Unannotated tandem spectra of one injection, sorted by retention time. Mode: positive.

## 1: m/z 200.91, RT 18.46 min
#m/z,Abundance
100.84,5.88
110.66,12.16
126.98,3.67
128.69,100.00
146.76,21.25
158.78,6.57
171.92,8.29
176.32,10.86
177.69,4.50
182.33,3.57
182.95,30.98

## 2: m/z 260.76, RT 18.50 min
#m/z,Abundance
85.93,34.79
102.96,3.15
119.52,6.45
120.12,100.00
131.00,6.07
160.48,5.14
174.91,5.94
186.73,8.08
215.06,38.55
218.33,6.04
224.93,3.27
232.93,45.36
236.35,3.44
242.01,3.81
243.04,29.64
244.18,3.12
254.72,5.94
261.02,4.23

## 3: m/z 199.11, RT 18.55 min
#m/z,Abundance
71.96,14.75
86.00,3.87
126.02,7.59
153.93,40.26
171.00,100.00

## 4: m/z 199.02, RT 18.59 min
#m/z,Abundance
72.01,17.25
126.03,8.47
153.98,31.05
170.02,4.33
170.98,100.00

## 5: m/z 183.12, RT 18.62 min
#m/z,Abundance
96.66,1.89
110.60,1.63
127.11,4.08
128.96,2.32
138.17,9.22
142.09,0.97
154.01,0.94
155.03,17.46
159.64,1.93
183.25,100.00

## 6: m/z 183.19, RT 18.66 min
#m/z,Abundance
85.77,1.95
98.04,0.81
127.18,1.51
138.01,23.32
138.68,2.83
152.83,1.36
154.30,1.62
155.04,14.49
159.43,2.44
160.06,2.64
183.16,100.00

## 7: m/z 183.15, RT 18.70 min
#m/z,Abundance
70.23,8.23
126.80,10.86
138.06,69.48
154.87,52.88
159.21,6.04
159.86,2.79
165.14,7.32
183.11,100.00

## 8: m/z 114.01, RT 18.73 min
#m/z,Abundance
43.79,6.87
54.97,9.65
57.98,49.80
70.45,3.65
71.79,100.00
79.10,11.53
84.49,13.11
86.27,15.78
96.09,24.79
102.25,4.64

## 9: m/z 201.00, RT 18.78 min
#m/z,Abundance
110.77,17.30
127.85,5.16
128.77,100.00
146.77,21.09
172.03,3.59
182.84,29.93
200.62,4.88

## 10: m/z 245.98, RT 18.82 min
#m/z,Abundance
70.03,23.75
88.91,24.88
120.10,58.07
132.93,23.46
146.96,22.32
170.52,19.69
173.02,14.93
179.19,21.74
183.30,36.36
185.89,20.25
201.57,30.55
202.43,45.33
205.07,17.98
213.10,17.80
216.95,51.64
218.46,23.16
225.58,59.71
227.36,100.00
228.21,16.91
237.80,25.45
242.45,21.91
246.01,33.48

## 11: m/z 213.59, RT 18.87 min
#m/z,Abundance
70.02,5.65
72.12,4.78
85.96,6.12
139.93,3.73
140.89,3.27
156.84,3.99
157.78,100.00
167.96,13.77
184.22,5.95
185.08,22.05
185.98,4.99
195.10,5.95
196.12,6.55
213.94,3.17

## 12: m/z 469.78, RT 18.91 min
#m/z,Abundance
227.18,25.34
232.74,37.89
252.70,31.20
255.06,20.26
309.02,29.69
328.18,18.43
338.35,33.01
353.91,38.45
392.06,50.34
394.22,31.59
400.75,40.70
404.52,3.35
411.12,5.27
427.34,16.48
429.28,49.93
433.02,44.48
442.33,10.32
448.99,87.55
451.26,100.00
452.36,83.20
458.00,78.56

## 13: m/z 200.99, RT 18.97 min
#m/z,Abundance
110.85,19.62
112.86,3.59
128.16,19.95
128.86,100.00
144.11,6.32
146.86,21.30
158.90,5.69
182.91,40.09
183.89,4.46
200.81,3.23

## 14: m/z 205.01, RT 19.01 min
#m/z,Abundance
93.30,7.62
94.01,32.03
109.83,18.64
120.02,16.16
133.98,6.58
135.01,9.71
136.11,3.36
137.36,11.16
144.29,3.21
148.10,5.23
148.98,8.13
150.27,5.19
161.74,11.72
162.90,28.98
176.14,14.72
176.95,100.00
186.92,5.36
188.03,22.29
189.20,9.59
191.00,7.89
194.23,5.63
205.23,25.51

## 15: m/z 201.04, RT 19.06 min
#m/z,Abundance
82.86,3.10
110.81,15.66
128.09,10.07
128.85,100.00
146.76,22.33
182.86,36.23
201.01,8.24

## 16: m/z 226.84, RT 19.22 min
#m/z,Abundance
67.91,8.76
85.92,100.00
96.25,5.36
99.90,5.48
125.97,4.77
135.97,17.35
142.92,13.81
153.04,13.83
153.90,13.13
157.82,5.51
166.19,7.97
170.90,10.67
180.85,55.57
182.10,5.81
183.07,23.07
190.93,8.65
198.38,11.25
199.04,85.35
202.55,11.22
208.49,9.35
209.12,58.79
209.88,6.81

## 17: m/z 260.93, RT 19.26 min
#m/z,Abundance
85.84,16.17
120.04,65.92
169.05,3.84
174.93,5.02
215.00,38.09
232.94,29.13
242.28,11.77
243.00,100.00
244.00,5.07

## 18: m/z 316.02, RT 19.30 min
#m/z,Abundance
194.98,28.25
222.91,5.03
287.96,100.00
292.99,3.93
297.20,3.90
297.95,69.97

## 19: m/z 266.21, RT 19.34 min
#m/z,Abundance
108.92,31.15
135.99,24.05
153.32,23.77
173.60,27.81
178.03,25.95
207.62,17.59
221.94,32.03
226.09,77.00
228.70,87.55
231.93,21.20
232.72,55.42
235.07,43.41
238.06,100.00
241.69,26.73
242.78,63.43
244.56,99.41
248.79,21.66
251.93,41.77
254.10,80.47
255.68,17.60
256.77,27.76
266.12,28.54

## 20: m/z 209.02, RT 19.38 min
#m/z,Abundance
71.09,11.87
83.55,4.38
124.04,16.36
124.70,8.54
132.77,14.93
145.21,16.80
148.46,15.37
153.07,17.14
161.80,32.67
162.76,4.09
165.07,7.91
166.96,18.42
168.85,6.68
179.87,4.57
181.08,100.00
181.77,7.27
190.08,32.01
190.84,13.84
193.96,6.15
203.75,16.70
207.01,7.57
209.26,26.61

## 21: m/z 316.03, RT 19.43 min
#m/z,Abundance
194.99,28.83
287.97,100.00
291.89,4.83
297.31,7.47
297.98,57.42
299.34,3.61

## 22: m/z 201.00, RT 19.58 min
#m/z,Abundance
100.84,6.02
110.95,15.45
127.74,10.81
128.76,100.00
146.66,17.47
173.56,6.63
182.85,26.39

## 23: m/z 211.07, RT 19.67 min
#m/z,Abundance
70.01,22.27
85.91,20.98
138.06,5.18
154.90,11.32
166.05,6.60
182.98,100.00
193.10,4.33
194.05,20.07

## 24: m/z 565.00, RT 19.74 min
#m/z,Abundance
227.45,27.88
244.27,34.28
321.07,100.00
341.17,43.29
341.95,55.32
427.02,20.15
435.64,54.74
453.17,19.62
460.43,24.58
466.70,41.82
481.64,30.47
495.79,14.66
496.74,19.32
503.83,31.35
513.96,31.76
516.10,26.27
517.06,52.10
536.13,23.00
546.17,90.38
547.03,74.80
550.50,22.56
565.31,89.06

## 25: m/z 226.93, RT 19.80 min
#m/z,Abundance
67.83,8.28
72.05,4.66
85.02,4.18
85.93,100.00
98.15,6.88
99.61,5.26
130.93,4.20
135.98,9.37
141.95,4.34
143.00,11.71
152.79,41.97
153.87,5.61
162.33,13.20
170.75,10.17
173.22,5.35
180.95,67.72
182.10,18.73
182.89,13.59
198.95,77.88
209.17,92.09
210.02,27.71
227.32,12.22

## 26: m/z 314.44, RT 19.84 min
#m/z,Abundance
200.15,5.64
210.88,4.14
216.47,5.94
217.72,9.17
228.18,8.02
229.02,13.75
230.72,8.84
253.96,5.10
258.91,11.16
260.53,3.50
261.30,4.82
268.31,12.55
269.82,5.89
272.03,5.55
286.45,9.07
287.42,3.88
290.09,18.43
290.87,100.00
296.42,10.83
297.42,10.19
305.58,6.94
311.64,3.73

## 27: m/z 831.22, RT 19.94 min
#m/z,Abundance
408.08,67.63
498.22,30.96
552.59,46.34
557.04,83.25
649.85,29.49
656.92,35.60
658.17,53.37
666.09,23.96
713.55,24.11
718.78,30.35
733.02,26.00
738.80,86.04
740.80,25.68
745.15,40.53
766.28,35.57
773.07,30.96
781.23,38.67
786.24,31.45
796.54,32.57
802.60,60.89
812.41,100.00
813.81,23.06

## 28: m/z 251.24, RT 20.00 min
#m/z,Abundance
85.05,6.92
86.02,100.00
86.97,7.11
110.71,3.03
129.30,9.28
129.91,63.04
148.07,3.41
163.98,12.62
202.41,3.29
205.97,3.92
225.91,6.25
233.17,7.45
247.72,3.67

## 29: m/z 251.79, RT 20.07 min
#m/z,Abundance
85.38,3.85
86.05,100.00
129.86,52.29
134.35,3.63
148.04,4.52
164.16,3.43
181.92,4.04
234.65,4.18
241.73,5.35

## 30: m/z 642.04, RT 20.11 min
#m/z,Abundance
300.86,60.84
431.39,82.96
474.33,54.39
478.12,7.21
486.96,9.85
489.80,44.97
530.24,36.62
543.16,15.39
553.59,33.81
556.37,10.88
574.87,25.29
578.59,59.23
583.88,95.95
598.24,38.26
608.57,29.98
613.59,54.39
623.77,55.66
624.47,100.00
637.49,17.40

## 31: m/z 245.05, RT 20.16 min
#m/z,Abundance
69.91,12.79
120.03,65.77
130.98,5.79
172.18,11.51
188.20,4.28
199.75,14.43
216.99,100.00
217.65,3.94
228.06,4.72

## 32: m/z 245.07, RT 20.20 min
#m/z,Abundance
70.02,11.62
102.75,3.10
120.04,64.45
140.14,4.69
217.06,100.00
228.02,4.23

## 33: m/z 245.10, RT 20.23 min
#m/z,Abundance
69.93,17.71
119.99,100.00
172.18,4.75
188.85,5.75
199.77,7.81
216.99,94.63
218.08,3.41
227.75,5.04
228.36,5.62

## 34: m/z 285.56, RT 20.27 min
#m/z,Abundance
115.96,39.65
170.09,69.97
172.21,36.50
189.68,39.55
194.16,35.33
199.59,70.75
201.15,58.20
220.12,38.99
225.17,37.26
228.07,49.56
239.18,41.41
240.22,32.79
241.27,52.34
248.65,40.48
252.54,47.95
267.09,100.00
268.18,70.07
269.14,60.69
274.48,72.80
279.02,68.80
280.41,31.23
285.31,57.52

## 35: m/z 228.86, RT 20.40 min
#m/z,Abundance
86.07,36.38
87.16,37.62
128.81,55.71
143.96,32.23
145.73,26.95
146.88,41.53
157.59,27.37
170.92,14.93
172.17,20.85
181.86,13.79
184.93,20.84
187.02,38.67
192.75,23.35
199.22,14.82
199.95,100.00
201.17,39.55
204.62,11.16
210.06,87.35
210.99,74.85
212.24,13.50
225.84,11.62
229.05,62.50

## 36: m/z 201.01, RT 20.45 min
#m/z,Abundance
110.86,11.19
127.24,4.36
128.74,100.00
145.39,4.63
146.82,13.89
157.83,3.88
165.07,3.24
168.06,3.26
172.04,4.81
173.31,8.67
182.96,42.31

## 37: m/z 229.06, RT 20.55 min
#m/z,Abundance
69.98,9.11
82.81,3.22
86.10,4.84
100.85,10.55
111.01,7.21
128.80,34.89
140.95,16.09
146.78,58.74
158.13,3.59
168.73,3.92
170.44,3.28
181.40,5.08
186.16,4.88
192.97,21.36
200.05,25.27
208.84,6.77
209.75,6.05
210.79,100.00
211.85,6.36
216.53,4.26
227.40,4.82
229.34,4.19

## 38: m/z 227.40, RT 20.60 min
#m/z,Abundance
70.07,6.00
86.00,94.14
87.18,4.33
99.94,12.84
112.84,3.12
114.00,8.53
130.84,5.03
135.92,8.65
143.00,8.86
152.93,12.98
154.08,6.29
158.71,9.93
166.37,3.39
180.43,18.41
181.06,21.58
182.18,12.92
198.22,4.10
199.02,100.00
200.00,4.77
209.02,79.15
209.98,23.57

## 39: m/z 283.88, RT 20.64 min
#m/z,Abundance
130.11,100.00
131.99,36.33
153.01,13.72
170.04,8.15
238.92,6.12
254.99,3.20
256.15,4.21
264.88,3.65

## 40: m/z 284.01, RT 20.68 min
#m/z,Abundance
115.03,4.72
130.15,100.00
132.13,34.91
152.94,18.24
166.93,3.14
170.14,14.25
239.11,6.21
255.98,3.16
266.93,3.88

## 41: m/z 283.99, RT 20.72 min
#m/z,Abundance
129.46,3.19
130.09,100.00
130.78,4.82
132.08,32.67
153.00,13.27
166.93,3.23
170.08,7.34
238.91,6.97
255.96,4.90

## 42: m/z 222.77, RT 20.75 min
#m/z,Abundance
90.88,9.12
96.12,7.45
108.43,29.98
109.96,57.52
119.04,9.80
123.08,18.51
130.06,28.83
144.09,8.36
149.04,35.67
161.13,18.99
164.95,25.88
166.29,60.94
177.22,8.09
177.95,48.95
181.06,7.58
184.95,28.54
191.91,22.77
195.45,61.47
198.90,28.86
203.87,6.09
205.23,100.00
222.79,98.24

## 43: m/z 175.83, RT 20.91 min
#m/z,Abundance
118.08,53.12
129.98,11.54
157.91,100.00

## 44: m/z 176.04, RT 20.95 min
#m/z,Abundance
118.07,57.91
130.07,10.83
157.95,100.00

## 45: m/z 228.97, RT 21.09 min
#m/z,Abundance
70.88,5.19
82.83,8.85
85.87,4.30
87.13,7.54
96.74,4.49
100.79,3.14
110.97,4.28
128.83,64.36
140.00,4.79
140.94,11.50
146.82,62.16
171.99,4.36
172.99,4.71
181.95,9.34
186.72,3.99
187.90,3.50
192.96,20.20
195.97,7.05
200.07,14.69
210.06,23.10
210.95,100.00
228.78,6.65

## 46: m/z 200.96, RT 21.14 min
#m/z,Abundance
100.82,3.72
110.80,18.36
127.91,11.07
128.81,100.00
146.62,18.66
152.92,4.39
154.81,3.11
176.60,4.39
182.91,26.44

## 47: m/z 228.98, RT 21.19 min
#m/z,Abundance
87.01,4.76
110.82,4.35
114.01,5.66
128.83,31.96
140.86,18.81
146.80,63.82
171.25,3.03
183.15,3.68
186.91,10.75
193.08,22.36
199.41,4.51
200.32,9.79
201.31,3.31
204.52,5.74
209.56,3.23
210.20,24.00
210.93,100.00
227.45,7.38
229.16,17.47

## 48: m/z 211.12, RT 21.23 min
#m/z,Abundance
69.96,34.69
85.98,36.96
126.93,5.00
138.03,13.53
154.50,3.66
155.14,7.82
166.05,13.76
182.20,4.19
183.02,100.00
193.06,6.89
194.11,50.59
194.88,4.89

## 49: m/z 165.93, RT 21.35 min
#m/z,Abundance
59.95,6.40
81.92,5.51
85.75,4.10
103.09,13.54
120.10,10.45
120.71,3.46
123.07,11.28
136.98,20.53
137.90,100.00
139.10,3.62
142.70,6.34
147.13,6.68
148.02,52.54
151.50,4.68
165.67,12.52

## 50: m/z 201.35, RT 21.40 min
#m/z,Abundance
100.97,7.51
110.85,26.05
128.26,30.27
128.88,100.00
141.69,3.52
146.23,7.46
146.92,19.54
154.79,4.37
159.17,3.38
176.05,3.21
177.59,4.63
182.96,44.31

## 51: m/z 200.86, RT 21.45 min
#m/z,Abundance
110.77,8.07
127.66,6.74
128.81,100.00
146.05,3.04
146.85,10.36
159.00,7.25
172.20,3.08
173.07,4.62
176.29,12.12
177.65,3.13
183.01,19.41

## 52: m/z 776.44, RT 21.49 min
#m/z,Abundance
552.11,3.19
578.36,3.33
677.40,6.98
691.38,15.39
704.89,4.67
718.25,7.39
719.42,3.08
728.31,5.83
729.43,7.73
730.34,4.70
732.91,3.23
746.47,33.11
747.73,12.65
748.50,95.12
749.56,23.25
757.59,6.53
758.50,100.00
759.51,31.45
776.44,16.86

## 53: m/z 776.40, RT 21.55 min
#m/z,Abundance
521.97,3.15
632.24,4.06
670.65,3.43
677.64,4.63
678.35,5.02
728.56,3.11
730.53,6.23
739.88,3.07
746.49,19.12
747.69,14.42
748.52,86.08
749.48,32.03
758.50,100.00
759.44,32.57
776.13,7.65

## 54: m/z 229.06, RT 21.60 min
#m/z,Abundance
82.86,3.07
86.04,9.89
86.92,4.78
100.01,4.10
101.02,6.23
110.96,4.61
128.21,7.97
128.86,58.50
140.86,7.70
146.01,3.22
146.74,59.23
171.61,3.26
181.45,3.01
192.98,22.36
199.88,8.07
201.35,3.61
209.77,22.69
210.91,100.00
211.90,4.75
228.93,9.45

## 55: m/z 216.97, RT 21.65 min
#m/z,Abundance
71.89,5.00
99.11,5.30
99.83,100.00
118.04,28.54
119.19,4.24
157.19,3.02
174.94,31.01
188.10,3.19
198.99,14.11

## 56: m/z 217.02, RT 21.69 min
#m/z,Abundance
99.77,100.00
118.07,17.71
174.98,41.09
198.91,20.64

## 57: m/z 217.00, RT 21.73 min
#m/z,Abundance
99.87,100.00
117.97,24.29
174.86,34.23
198.98,5.65

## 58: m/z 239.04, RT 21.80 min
#m/z,Abundance
94.05,35.16
168.92,100.00
211.22,18.49
221.11,97.90
238.99,55.71

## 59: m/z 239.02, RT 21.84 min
#m/z,Abundance
68.52,12.02
85.93,6.57
93.60,10.41
116.93,9.98
117.59,20.29
145.91,23.73
160.34,7.25
162.21,1.98
162.92,15.14
167.95,50.10
180.16,5.50
183.18,43.14
193.07,12.22
198.00,10.31
211.21,62.55
211.88,9.11
223.83,28.64
239.01,100.00

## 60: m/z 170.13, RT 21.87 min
#m/z,Abundance
70.37,5.66
85.08,4.79
85.94,10.11
92.13,100.00
93.02,42.02
100.27,10.93
105.35,5.13
107.02,6.16
113.64,16.42
127.97,26.03
128.77,26.86
129.74,13.70
133.10,5.44
141.13,25.98
143.31,21.15
146.65,24.69
150.86,10.56
151.56,11.28
152.42,12.54
164.19,27.49
165.85,27.15
170.05,26.05

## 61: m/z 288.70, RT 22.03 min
#m/z,Abundance
99.02,16.83
104.92,31.40
190.81,25.73
194.26,25.29
214.91,29.44
220.55,39.43
225.84,29.25
227.03,31.27
232.04,15.86
242.61,39.65
243.29,24.56
245.26,40.77
246.16,31.52
246.89,34.20
250.37,43.14
256.25,23.68
259.89,100.00
265.27,43.12
270.04,51.95
271.08,35.30
273.13,32.64
289.04,27.03

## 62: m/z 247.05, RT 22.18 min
#m/z,Abundance
70.03,5.40
71.08,7.92
119.94,53.08
121.09,100.00
154.09,7.46
173.43,8.65
183.23,3.08
200.93,13.18
216.03,4.05
217.96,79.69
218.73,8.21
237.37,4.29

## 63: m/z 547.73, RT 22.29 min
#m/z,Abundance
310.85,30.96
320.49,95.51
343.45,50.68
344.79,22.64
348.05,61.13
367.04,26.64
417.99,100.00
420.41,61.33
433.83,38.31
443.25,27.81
446.38,66.06
457.89,60.45
461.55,64.99
463.13,19.42
471.93,24.02
489.43,31.79
496.31,60.30
501.11,34.23
519.26,68.99
528.99,22.85
530.55,39.23
547.47,44.04

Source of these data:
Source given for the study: lichen-associated bacterial communities
Instrument: Ion trap LC/MS Thermo
Preparation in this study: Bacterial extracts analysed by LC-MS on a Thermo ion trap instrument in positive ionisation mode.
Sample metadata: method: positive mode, ion trap LC-MS
Title: lichen-associated bacterial communities extracts positive mode
